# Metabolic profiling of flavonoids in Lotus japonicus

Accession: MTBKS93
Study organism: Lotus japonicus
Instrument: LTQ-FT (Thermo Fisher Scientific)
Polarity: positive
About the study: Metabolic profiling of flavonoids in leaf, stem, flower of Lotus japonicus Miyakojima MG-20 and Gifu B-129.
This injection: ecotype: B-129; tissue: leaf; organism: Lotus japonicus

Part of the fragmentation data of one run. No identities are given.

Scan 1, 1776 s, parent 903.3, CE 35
peak	mass	Abund
1	309.9	2491
2	472.1	6392
3	538.0	3386
4	739.7	2617
5	757.2	3005
6	772.3	4260
7	781.4	6050
8	803.4	3831
9	806.5	4333
10	830.6	7671
11	843.5	7075
12	845.2	2771
13	846.2	10000
14	859.5	2686
15	860.7	2869
16	870.9	3267
17	872.2	2496
18	883.2	4697
19	884.2	7319
20	885.4	6011
21	886.6	4800
22	889.2	5864

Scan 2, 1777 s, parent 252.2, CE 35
peak	mass	Abund
1	175.0	627
2	207.1	10000
3	208.1	863
4	211.0	719

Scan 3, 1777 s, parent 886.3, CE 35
peak	mass	Abund
1	274.0	2861
2	287.2	1843
3	292.0	2727
4	433.0	2240
5	453.9	10000
6	594.9	1721

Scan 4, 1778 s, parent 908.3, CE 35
peak	mass	Abund
1	476.1	3552
2	477.2	688
3	762.2	10000
4	763.2	3232
5	764.3	751
6	851.2	730

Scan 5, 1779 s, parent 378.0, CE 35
peak	mass	Abund
1	243.1	3401
2	244.1	511
3	308.1	622
4	309.2	2251
5	310.0	10000
6	311.0	1033
7	359.1	593

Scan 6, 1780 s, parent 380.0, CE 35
peak	mass	Abund
1	243.1	767
2	244.2	1644
3	310.0	1826
4	311.0	4119
5	312.0	10000
6	313.0	1057
7	360.2	458

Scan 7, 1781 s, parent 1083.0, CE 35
peak	mass	Abund
1	1042.2	3204
2	1044.7	3134
3	1046.6	3614
4	1049.7	3543
5	1051.3	3187
6	1052.3	3332
7	1054.6	5102
8	1055.5	5196
9	1056.4	3251
10	1058.3	10000
11	1059.2	4759
12	1060.9	5230
13	1064.3	8524
14	1065.2	9947
15	1067.0	5128
16	1068.1	5821
17	1070.3	4650

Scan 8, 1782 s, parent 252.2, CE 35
peak	mass	Abund
1	174.1	364
2	175.2	446
3	195.1	351
4	207.0	10000
5	208.0	630
6	211.1	759

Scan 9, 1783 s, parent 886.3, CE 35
peak	mass	Abund
1	274.0	2925
2	287.2	1653
3	292.1	3013
4	433.1	2172
5	436.0	491
6	453.9	10000
7	594.9	2195
8	687.2	317
9	739.6	422
10	796.8	526
11	831.4	429
12	837.9	370
13	855.2	374
14	865.0	349
15	868.0	356
16	869.1	396
17	871.4	452

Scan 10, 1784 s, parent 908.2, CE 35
peak	mass	Abund
1	476.2	3486
2	477.1	582
3	762.2	10000
4	763.1	3176
5	764.2	891
6	851.2	541

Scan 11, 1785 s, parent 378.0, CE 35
peak	mass	Abund
1	243.1	4182
2	244.2	586
3	308.1	401
4	309.0	1357
5	310.0	10000
6	311.0	1261
7	359.2	637

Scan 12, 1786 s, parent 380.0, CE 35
peak	mass	Abund
1	243.1	634
2	244.1	1478
3	310.0	1603
4	310.9	4094
5	311.9	10000
6	313.0	1278
7	360.3	414

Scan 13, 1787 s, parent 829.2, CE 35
peak	mass	Abund
1	287.1	8730
2	432.9	10000
3	579.2	665
4	583.4	766
5	681.7	911
6	683.0	1099
7	710.4	722
8	711.1	463
9	712.5	625
10	720.8	537
11	748.6	487
12	780.4	567
13	782.4	620
14	783.7	424
15	785.3	593
16	791.0	606
17	797.4	420
18	800.5	495
19	802.1	553
20	808.9	771
21	810.0	854
22	818.1	480

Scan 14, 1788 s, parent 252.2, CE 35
peak	mass	Abund
1	174.2	319
2	175.2	491
3	195.3	410
4	207.1	10000
5	208.1	922
6	211.1	828

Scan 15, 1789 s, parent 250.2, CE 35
peak	mass	Abund
1	101.0	618
2	115.0	3152
3	117.0	1436
4	173.0	10000
5	174.0	1222
6	174.9	787
7	231.0	482

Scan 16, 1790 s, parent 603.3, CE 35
peak	mass	Abund
1	338.0	2139
2	356.1	2705
3	361.2	1431
4	405.9	2389
5	409.0	5029
6	410.3	1205
7	424.0	2112
8	427.1	8672
9	428.2	1300
10	478.2	2063
11	486.0	9902
12	487.0	2499
13	488.1	4407
14	496.1	7314
15	497.1	1880
16	514.2	9658
17	515.2	1899
18	567.2	2781
19	568.3	1577
20	583.9	1306
21	585.2	10000
22	586.1	7002

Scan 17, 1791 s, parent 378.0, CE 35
peak	mass	Abund
1	243.1	1522
2	244.1	378
3	261.9	378
4	308.0	541
5	309.1	2188
6	309.9	10000
7	311.0	1188

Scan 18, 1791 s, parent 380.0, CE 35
peak	mass	Abund
1	244.2	556
2	262.9	363
3	310.0	1942
4	311.0	4502
5	312.0	10000
6	313.0	1050

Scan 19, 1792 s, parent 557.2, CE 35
peak	mass	Abund
1	244.1	1005
2	261.9	1791
3	377.8	5771
4	378.9	399
5	520.8	428
6	540.0	10000
7	541.1	1010

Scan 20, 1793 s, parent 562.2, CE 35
peak	mass	Abund
1	282.2	1395
2	399.3	1177
3	400.1	7256
4	401.1	1661
5	428.2	1108
6	446.2	10000
7	447.1	2179
8	474.2	634
9	474.9	1119
10	475.7	659
11	544.2	608

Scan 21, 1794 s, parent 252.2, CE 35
peak	mass	Abund
1	173.1	311
2	175.0	534
3	207.1	10000
4	208.1	1092
5	211.0	500

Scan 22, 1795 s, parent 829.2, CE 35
peak	mass	Abund
1	287.1	9048
2	433.0	10000
3	594.9	386

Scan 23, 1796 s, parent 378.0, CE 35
peak	mass	Abund
1	243.1	816
2	244.1	357
3	261.8	691
4	307.9	445
5	309.0	1562
6	309.9	10000
7	310.9	1094

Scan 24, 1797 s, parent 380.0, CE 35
peak	mass	Abund
1	310.1	2620
2	311.0	3865
3	312.0	10000
4	312.9	1071

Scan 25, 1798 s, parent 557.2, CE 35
peak	mass	Abund
1	244.0	1124
2	261.9	1738
3	377.8	6284
4	378.8	353
5	540.0	10000
6	541.1	1027

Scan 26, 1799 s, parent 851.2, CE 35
peak	mass	Abund
1	419.2	2318
2	420.1	357
3	705.2	10000
4	706.1	3289
5	707.2	380

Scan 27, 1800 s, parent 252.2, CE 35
peak	mass	Abund
1	175.0	537
2	177.1	312
3	207.1	10000
4	208.1	954
5	211.0	654
6	230.4	652
7	231.5	1261

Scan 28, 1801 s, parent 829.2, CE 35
peak	mass	Abund
1	287.1	9038
2	433.0	10000
3	594.9	368

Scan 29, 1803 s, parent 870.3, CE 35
peak	mass	Abund
1	276.1	309
2	287.1	873
3	433.1	681
4	438.1	10000
5	439.3	1356

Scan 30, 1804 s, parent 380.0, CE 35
peak	mass	Abund
1	185.0	1019
2	310.0	1471
3	311.0	4263
4	312.0	10000
5	312.9	1393

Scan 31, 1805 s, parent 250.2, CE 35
peak	mass	Abund
1	101.0	549
2	115.0	3123
3	116.2	301
4	117.0	1105
5	173.0	10000
6	174.0	1090
7	175.1	623
8	231.0	536

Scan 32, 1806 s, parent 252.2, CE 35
peak	mass	Abund
1	175.2	580
2	177.2	391
3	207.1	10000
4	208.2	1051
5	211.1	676
6	230.4	2827
7	231.5	2788

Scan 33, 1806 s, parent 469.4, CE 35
peak	mass	Abund
1	145.1	705
2	177.1	2065
3	195.1	4680
4	235.4	950
5	275.1	720
6	307.2	3977
7	308.1	828
8	309.3	626
9	370.7	4355
10	386.5	898
11	410.2	397
12	422.0	7144
13	423.0	10000
14	424.1	2410
15	425.1	600
16	427.2	726
17	433.0	1614
18	447.9	498
19	450.2	912
20	451.2	1888
21	452.2	1552
22	457.7	397

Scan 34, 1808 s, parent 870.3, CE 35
peak	mass	Abund
1	276.1	325
2	287.2	807
3	432.9	578
4	438.2	10000
5	439.1	1616

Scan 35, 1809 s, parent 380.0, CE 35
peak	mass	Abund
1	185.1	587
2	262.9	474
3	310.0	2517
4	311.0	4573
5	311.9	10000
6	313.0	1348

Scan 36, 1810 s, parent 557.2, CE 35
peak	mass	Abund
1	244.1	1196
2	261.9	2169
3	377.8	7192
4	378.9	385
5	504.1	534
6	540.1	10000
7	541.1	1038

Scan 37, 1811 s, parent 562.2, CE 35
peak	mass	Abund
1	282.1	1216
2	400.2	6636
3	401.3	1152
4	428.1	934
5	446.2	10000
6	447.2	2554
7	474.5	1393
8	475.5	500
9	544.2	551
10	545.3	431
11	548.9	313

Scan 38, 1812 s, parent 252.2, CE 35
peak	mass	Abund
1	175.1	659
2	207.1	10000
3	208.2	1248
4	211.0	851
5	230.4	806
6	231.4	741
7	232.9	322

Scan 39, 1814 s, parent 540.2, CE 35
peak	mass	Abund
1	242.1	1180
2	244.1	1000
3	260.1	8320
4	261.2	1221
5	310.2	590
6	334.2	338
7	378.0	10000
8	379.1	1643
9	420.3	397
10	443.8	1781
11	456.4	674
12	467.7	379
13	482.2	386
14	491.2	2849
15	494.3	331
16	497.9	1163
17	504.2	4358
18	509.6	2173
19	522.1	2321
20	523.2	648
21	525.5	1255

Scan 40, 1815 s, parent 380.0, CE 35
peak	mass	Abund
1	262.9	415
2	310.0	2834
3	311.0	4238
4	312.0	10000
5	313.0	1173

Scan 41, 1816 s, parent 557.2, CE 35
peak	mass	Abund
1	244.1	1731
2	261.8	2059
3	377.8	8164
4	378.8	308
5	443.8	668
6	504.1	1274
7	540.1	10000
8	541.2	1194

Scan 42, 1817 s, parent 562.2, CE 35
peak	mass	Abund
1	282.1	1488
2	400.2	5479
3	401.1	983
4	428.2	806
5	446.1	10000
6	447.2	2290
7	474.4	1021
8	475.0	1014
9	475.7	1039
10	512.1	539
11	544.2	548

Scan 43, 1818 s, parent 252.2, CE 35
peak	mass	Abund
1	175.2	437
2	207.1	10000
3	208.2	1024
4	211.1	677
5	230.3	363

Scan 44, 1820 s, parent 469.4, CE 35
peak	mass	Abund
1	235.2	10000
2	289.2	2153
3	307.1	6611
4	360.9	1777
5	410.1	1560
6	421.8	2717
7	423.0	4360
8	424.2	2242
9	425.1	2534
10	427.0	3289
11	428.6	1677
12	431.1	1517
13	433.2	2917
14	446.6	1512
15	448.9	1813
16	450.1	7847
17	451.2	7144
18	452.2	5859
19	453.0	1708
20	459.0	2998
21	459.8	1979
22	460.8	1506

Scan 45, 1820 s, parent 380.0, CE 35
peak	mass	Abund
1	310.0	1395
2	311.0	4307
3	312.0	10000
4	312.9	1141

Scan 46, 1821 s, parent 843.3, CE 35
peak	mass	Abund
1	287.1	7881
2	392.8	478
3	433.0	10000
4	594.9	1696
5	681.0	933
6	711.0	301
7	768.1	303
8	769.3	338
9	811.5	309
10	823.1	419
11	824.2	1139
12	824.9	2280
13	825.8	310
14	833.1	437

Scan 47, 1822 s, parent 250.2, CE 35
peak	mass	Abund
1	101.0	666
2	114.9	3267
3	117.0	1025
4	173.0	10000
5	174.0	1061
6	175.0	741
7	231.1	445

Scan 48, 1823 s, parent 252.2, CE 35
peak	mass	Abund
1	175.0	490
2	207.0	10000
3	208.1	1049
4	211.1	569

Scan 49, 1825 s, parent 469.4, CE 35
peak	mass	Abund
1	235.3	10000
2	303.1	2401
3	307.1	4368
4	308.4	2238
5	320.9	3740
6	343.0	1954
7	379.2	1903
8	381.3	2634
9	382.1	5361
10	397.2	2179
11	421.9	4155
12	423.1	6255
13	424.1	3289
14	425.2	3474
15	427.2	2025
16	433.1	2296
17	449.0	2018
18	450.3	9385
19	451.2	6631
20	452.1	4124
21	458.2	2932
22	459.3	3335

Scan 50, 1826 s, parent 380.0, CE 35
peak	mass	Abund
1	310.0	1523
2	311.0	4341
3	311.9	10000
4	313.0	1328

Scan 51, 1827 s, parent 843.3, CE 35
peak	mass	Abund
1	287.1	7920
2	433.0	8750
3	534.9	984
4	594.9	1159
5	680.9	10000
6	824.9	1367

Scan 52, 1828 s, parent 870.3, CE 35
peak	mass	Abund
1	287.2	374
2	433.0	674
3	438.1	10000
4	439.1	1573
5	722.3	375

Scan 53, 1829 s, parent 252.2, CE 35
peak	mass	Abund
1	163.0	342
2	175.1	600
3	195.2	331
4	207.1	10000
5	208.1	1041
6	211.0	533
7	230.3	410
8	231.4	300

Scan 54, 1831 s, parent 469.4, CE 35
peak	mass	Abund
1	162.9	1886
2	235.2	4744
3	303.1	1864
4	320.0	1793
5	320.8	6343
6	338.8	3708
7	344.3	3423
8	345.1	3911
9	381.3	2871
10	382.0	8750
11	395.3	1830
12	396.1	2311
13	396.7	2260
14	421.9	3918
15	423.0	8428
16	424.0	2413
17	425.2	2612
18	433.0	10000
19	434.2	1680
20	450.2	5088
21	451.1	3772
22	452.2	5684

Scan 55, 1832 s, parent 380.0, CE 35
peak	mass	Abund
1	217.1	451
2	310.0	1774
3	311.0	4192
4	312.0	10000
5	313.0	1115

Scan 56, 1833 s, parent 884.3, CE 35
peak	mass	Abund
1	272.2	496
2	287.1	417
3	290.2	573
4	433.0	301
5	452.2	10000
6	453.2	1400
7	530.5	549
8	786.1	424
9	795.2	668

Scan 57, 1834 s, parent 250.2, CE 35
peak	mass	Abund
1	101.1	527
2	115.0	3503
3	117.1	1384
4	173.0	10000
5	174.1	1159
6	175.1	712
7	231.1	642

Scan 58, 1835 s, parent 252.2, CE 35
peak	mass	Abund
1	162.8	427
2	174.0	322
3	175.1	588
4	195.1	347
5	207.0	10000
6	208.1	862
7	211.1	790

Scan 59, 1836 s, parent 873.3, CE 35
peak	mass	Abund
1	287.1	8037
2	433.0	10000
3	853.6	327

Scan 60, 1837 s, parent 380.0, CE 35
peak	mass	Abund
1	309.9	2800
2	311.0	3933
3	311.9	10000
4	313.0	1285

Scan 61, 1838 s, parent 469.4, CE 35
peak	mass	Abund
1	209.2	859
2	235.2	1560
3	271.2	455
4	287.1	1530
5	289.2	669
6	292.1	711
7	307.2	2189
8	380.0	464
9	382.2	901
10	386.9	737
11	395.1	1611
12	396.8	2793
13	423.1	712
14	424.2	695
15	425.1	595
16	426.5	465
17	433.0	10000
18	434.0	1918
19	434.9	533
20	450.2	2104
21	451.2	1234
22	452.1	1500

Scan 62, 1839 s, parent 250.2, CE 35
peak	mass	Abund
1	101.1	547
2	115.0	3140
3	116.2	310
4	117.0	1251
5	173.0	10000
6	174.0	1081
7	175.0	623
8	230.9	632

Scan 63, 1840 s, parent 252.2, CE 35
peak	mass	Abund
1	175.1	881
2	195.1	354
3	207.1	10000
4	208.1	999
5	211.0	721
6	228.8	307
7	233.0	372
8	235.1	451
9	236.1	308
